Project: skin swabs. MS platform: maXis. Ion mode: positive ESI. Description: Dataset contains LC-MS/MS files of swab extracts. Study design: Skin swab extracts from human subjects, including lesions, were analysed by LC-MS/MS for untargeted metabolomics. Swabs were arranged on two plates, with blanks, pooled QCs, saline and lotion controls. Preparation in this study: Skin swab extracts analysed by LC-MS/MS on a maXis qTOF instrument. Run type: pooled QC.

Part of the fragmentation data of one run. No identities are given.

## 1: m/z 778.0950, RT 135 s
778.0887 : 52
744.9124 : 23
737.0366 : 35
694.0013 : 100
646.0208 : 20
584.8374 : 25
582.9618 : 19
489.9235 : 26
269.9374 : 24
196.0949 : 20

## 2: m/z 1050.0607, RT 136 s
1016.6240 : 11
1005.9962 : 9
932.5361 : 17
647.8168 : 15
563.5670 : 11
394.9403 : 9
198.1118 : 11
130.1649 : 13
130.0677 : 21
129.0535 : 100

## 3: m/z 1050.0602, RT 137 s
949.5903 : 13
943.9810 : 17
649.7765 : 13
559.5748 : 10
215.1242 : 11
199.1563 : 10
198.1086 : 11
197.0960 : 10
131.0540 : 12
129.0533 : 100

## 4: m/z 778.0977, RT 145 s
736.0411 : 35
735.9846 : 29
693.9943 : 100
614.4175 : 36
612.0524 : 29
547.4948 : 43
507.1982 : 27
449.9604 : 33
418.9549 : 38
402.9888 : 42

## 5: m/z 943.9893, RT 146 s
944.0029 : 100
748.9692 : 29
728.5618 : 27
699.7167 : 20
640.2748 : 25
579.1790 : 18
554.0541 : 19
456.5024 : 21
344.0955 : 22
301.0944 : 49

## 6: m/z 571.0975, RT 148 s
342.1037 : 7
303.0767 : 3
302.0745 : 17
301.0732 : 100
293.0142 : 17
279.0861 : 3

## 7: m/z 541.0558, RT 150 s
273.0303 : 9
272.0333 : 15
271.0322 : 100
156.0117 : 25

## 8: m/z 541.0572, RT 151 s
323.0527 : 2
314.9934 : 2
273.0273 : 7
272.0347 : 15
271.1194 : 2
271.0308 : 100
265.1334 : 2
158.0054 : 2
156.0134 : 18
108.0438 : 8

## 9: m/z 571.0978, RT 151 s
342.1008 : 14
334.0420 : 7
303.0866 : 4
303.0623 : 4
302.0856 : 8
301.0735 : 100
294.0018 : 4
293.0118 : 29
271.0302 : 4
226.0211 : 5

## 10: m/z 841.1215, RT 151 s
571.1049 : 14
563.0416 : 6
495.0648 : 4
342.0939 : 5
303.0796 : 5
302.0771 : 14
301.0722 : 100
295.0109 : 5
293.0157 : 21
269.1749 : 4

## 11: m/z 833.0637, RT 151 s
829.9725 : 11
808.0050 : 10
761.8723 : 9
564.0320 : 10
563.0342 : 14
532.8073 : 10
403.0011 : 10
301.0276 : 9
294.0179 : 19
293.0161 : 100

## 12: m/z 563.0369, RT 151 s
498.4810 : 19
497.0656 : 23
364.9273 : 21
325.2594 : 14
311.0610 : 15
294.9944 : 21
294.0184 : 47
293.9843 : 11
293.0118 : 100
249.9218 : 15
